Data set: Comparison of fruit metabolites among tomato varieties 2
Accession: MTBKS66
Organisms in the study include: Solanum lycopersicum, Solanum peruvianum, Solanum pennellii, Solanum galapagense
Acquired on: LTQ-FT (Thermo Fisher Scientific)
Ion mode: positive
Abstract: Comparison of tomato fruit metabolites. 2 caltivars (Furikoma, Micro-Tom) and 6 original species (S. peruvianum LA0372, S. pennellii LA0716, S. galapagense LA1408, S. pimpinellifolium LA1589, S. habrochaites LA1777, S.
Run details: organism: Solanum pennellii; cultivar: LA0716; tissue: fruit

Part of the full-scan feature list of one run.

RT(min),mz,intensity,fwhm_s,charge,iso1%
33.41,436.255,1.9e4,11,-,-
33.41,780.538,1.3e4,49,-,-
33.41,768.226,1.2e4,16,-,-
33.44,303.145,1.3e5,16,-,-
33.44,800.748,1.3e4,9,3,137
33.47,812.441,9.4e4,7,1,27
33.47,826.456,8.9e4,7,1,39
33.47,999.491,7.2e4,7,1,45
33.47,781.422,5.7e4,11,1,50
33.47,302.307,4.7e4,11,-,-
33.47,605.273,4.3e4,7,2,84
33.47,1006.028,3.7e4,7,-,-
33.47,1193.583,3.6e4,11,-,-
33.47,413.182,2.9e4,9,-,-
33.47,803.347,2.2e4,13,-,-
33.47,430.684,2.1e4,13,-,-
33.47,766.237,1.7e4,19,-,-
33.50,380.035,1.2e5,17,-,-
33.50,808.360,5.7e4,7,2,80
33.50,429.156,5.1e4,9,-,-
33.50,692.505,4.9e4,7,-,-
33.50,995.474,4.8e4,9,1,42
33.50,819.318,2.7e4,11,-,-
33.50,792.381,2.6e4,7,-,-
33.50,851.454,1.7e4,9,-,-
33.53,810.427,1.3e5,9,2,87
33.53,780.568,6.1e4,17,-,-
33.53,438.673,3.1e4,7,-,-
33.53,285.134,2.8e4,13,-,-
33.53,625.375,1.4e4,16,-,-
33.56,373.182,7.5e4,11,-,-
33.56,142.098,5.5e4,38,-,-
33.56,408.219,3.3e4,9,-,-
33.56,276.616,3.3e4,13,-,-
33.59,249.206,7.0e4,10,-,-
33.59,999.472,5.2e4,11,-,-
33.59,1097.564,3.0e4,8,-,-
33.59,429.153,3.0e4,24,-,-
33.59,198.185,1.4e4,14,-,-
33.63,381.036,2.7e4,15,-,-
33.63,1140.658,1.9e4,49,-,-
33.63,309.998,1.6e4,26,-,-
33.63,540.938,1.2e4,41,-,-
33.66,271.188,1.8e4,20,-,-
33.70,1119.729,2.8e4,31,-,-
33.73,610.285,1.6e5,67,-,-
33.73,677.375,8.2e4,10,1,37
33.73,1030.519,3.1e4,20,1,61
33.77,610.274,3.1e4,61,-,-
33.77,714.553,2.0e4,38,-,-
33.77,540.604,1.5e4,14,-,-
33.83,540.613,8.9e4,54,-,-
33.83,469.354,4.2e4,61,1,34
33.83,378.039,4.0e4,20,-,-
33.90,266.233,1.0e5,14,-,-
33.90,382.029,1.8e4,43,-,-
33.93,1118.725,3.8e4,32,-,-
33.93,540.604,1.9e4,40,-,-
33.93,308.001,1.5e4,18,-,-
33.93,224.186,1.3e4,18,-,-
33.96,258.279,7.7e4,7,-,-
33.96,422.237,5.0e4,5,-,-
33.96,280.248,1.9e4,9,-,-
33.96,818.914,1.6e4,37,-,-
33.99,541.282,3.2e4,47,-,-
33.99,198.185,1.4e4,34,-,-
34.02,380.033,1.2e5,9,-,-
34.02,404.206,3.5e4,7,-,-
34.05,422.239,1.0e5,10,1,19
34.05,271.188,7.8e4,11,-,-
34.05,280.248,3.6e4,7,-,-
34.05,1097.559,3.6e4,9,1,57
34.05,1013.489,2.7e4,10,1,66
34.05,1012.520,1.3e4,16,-,-
34.05,826.444,1.2e4,7,-,-
34.08,236.184,6.8e4,14,-,-
34.08,294.264,5.1e4,12,-,-
34.08,808.414,3.7e4,10,1,39
34.08,249.203,3.5e4,19,1,22
34.08,829.341,2.4e4,10,-,-
34.08,766.207,1.9e4,7,-,-
34.08,387.185,1.6e4,8,-,-
34.11,404.207,9.2e4,8,-,-
34.11,762.212,6.8e4,14,1,31
34.11,790.381,5.2e4,8,1,40
34.11,287.162,4.5e4,21,-,-
34.11,387.177,3.0e4,14,-,-
34.11,811.311,2.1e4,7,-,-
34.11,336.275,1.7e4,19,-,-
34.11,1147.069,1.4e4,9,-,-
34.11,1495.788,1.4e4,12,-,-
34.11,285.133,1.3e4,7,-,-
34.13,995.456,4.7e4,14,1,74
34.13,266.230,4.6e4,17,-,-
34.13,249.204,4.1e4,19,1,18
34.16,271.188,8.2e4,15,-,-
34.19,609.270,9.7e4,65,-,-
34.19,267.236,5.7e4,12,-,-
34.19,811.919,3.3e4,61,-,-
34.19,782.552,2.4e4,55,-,-
34.19,818.413,1.6e4,43,-,-
34.19,611.343,1.6e4,25,-,-
34.22,142.098,4.1e4,21,-,-
34.28,387.201,1.0e5,8,-,-
34.28,379.039,8.3e4,67,-,-
34.28,1101.697,5.2e4,63,1,69
34.28,781.558,4.7e4,63,-,-
34.30,380.032,1.6e5,56,-,-
34.30,811.419,9.4e4,61,1,10
34.30,540.947,8.5e4,53,-,-
34.30,380.028,2.7e4,48,-,-
34.30,309.998,1.9e4,22,-,-
34.33,236.184,7.0e4,22,-,-
34.33,810.398,3.5e4,30,-,-
34.36,780.538,1.8e4,10,-,-
34.38,253.082,1.5e5,8,-,-
34.38,1124.682,3.0e4,34,-,-
34.38,308.001,2.2e4,17,-,-
34.38,1103.701,1.5e4,22,-,-
34.41,1139.653,3.4e4,61,-,-
34.44,783.573,1.1e5,67,-,-
34.44,294.112,1.0e5,7,-,-
34.44,862.362,3.3e4,12,-,-
34.44,382.029,2.5e4,15,-,-
34.47,780.555,1.0e5,65,-,-
34.47,506.175,2.5e4,10,-,-
34.47,239.212,2.0e4,20,-,-
34.50,253.079,4.0e4,14,-,-
34.50,505.176,3.7e4,16,-,-
34.50,394.325,2.8e4,12,-,-
34.50,730.539,2.6e4,59,-,-
34.53,861.359,7.0e4,14,-,-
34.53,1123.679,4.1e4,65,-,-
34.56,345.097,9.9e4,11,-,-
34.56,784.577,2.9e4,69,-,-
34.58,380.033,1.3e5,5,-,-
34.58,303.143,8.7e4,11,1,29
34.58,1013.484,6.3e4,9,-,-
34.58,235.182,3.9e4,14,-,-
34.61,831.402,1.6e5,5,-,-
34.61,840.461,6.4e4,7,-,-
34.61,639.390,3.1e4,7,-,-
34.64,854.482,8.7e4,7,-,-
34.64,782.244,2.7e4,27,-,-
34.64,450.273,2.0e4,22,-,-
34.68,840.473,1.3e5,10,1,37
34.68,1013.501,1.1e5,24,1,63
34.68,1030.515,6.6e4,10,2,115
34.68,847.350,3.4e4,10,1,46
34.68,1038.499,3.0e4,10,2,88
34.68,427.197,2.7e4,19,-,-
34.68,879.485,2.3e4,8,-,-
34.68,831.378,2.1e4,18,-,-
34.71,809.396,7.0e4,10,1,50
34.71,828.402,6.8e4,10,2,85
34.71,444.702,4.3e4,16,2,38
34.71,836.389,3.4e4,10,-,-
34.71,774.410,2.8e4,12,-,-
34.71,809.452,2.3e4,8,-,-
34.71,634.280,1.7e4,16,-,-
34.71,1236.629,1.6e4,14,-,-
34.74,826.482,4.3e4,22,1,37
34.74,142.098,3.4e4,14,-,-
34.74,387.210,2.6e4,20,-,-
34.74,476.280,2.6e4,10,-,-
34.74,626.794,2.4e4,18,-,-
34.74,299.150,2.3e4,14,-,-
34.74,810.762,1.5e4,14,-,-
34.74,475.269,1.5e4,12,-,-
34.78,283.624,5.4e4,24,-,-
34.78,1013.032,3.4e4,28,-,-
34.78,387.184,1.3e4,22,-,-
34.81,266.233,6.5e4,33,-,-
34.81,236.185,5.0e4,16,-,-
34.81,675.688,2.2e4,24,-,-
34.84,1123.693,2.0e4,18,1,95
34.84,847.399,1.3e4,14,-,-
34.87,142.098,4.7e4,37,-,-
34.87,423.243,4.6e4,20,-,-
34.87,422.234,3.9e4,16,-,-
34.87,855.485,3.0e4,22,-,-
34.87,828.894,2.3e4,20,-,-
34.91,676.021,1.7e4,33,-,-
34.91,609.259,1.2e4,10,-,-
34.94,317.160,5.1e4,12,-,-
34.94,1012.531,3.1e4,26,-,-
34.94,1186.780,1.9e4,16,-,-
34.98,236.184,6.5e4,12,-,-
34.98,249.206,6.1e4,21,-,-
35.01,379.035,1.5e4,51,-,-
35.04,540.613,8.5e4,22,-,-
35.07,1139.656,2.4e4,28,1,76
35.07,308.001,2.3e4,24,-,-
35.07,730.541,2.3e4,32,1,41
35.10,380.033,1.6e5,42,1,15
35.10,780.559,1.1e5,44,-,-
35.10,377.042,8.9e4,58,-,-
35.10,266.233,6.4e4,32,1,18
35.10,540.605,1.3e4,26,-,-
35.13,609.270,8.3e4,26,1,38
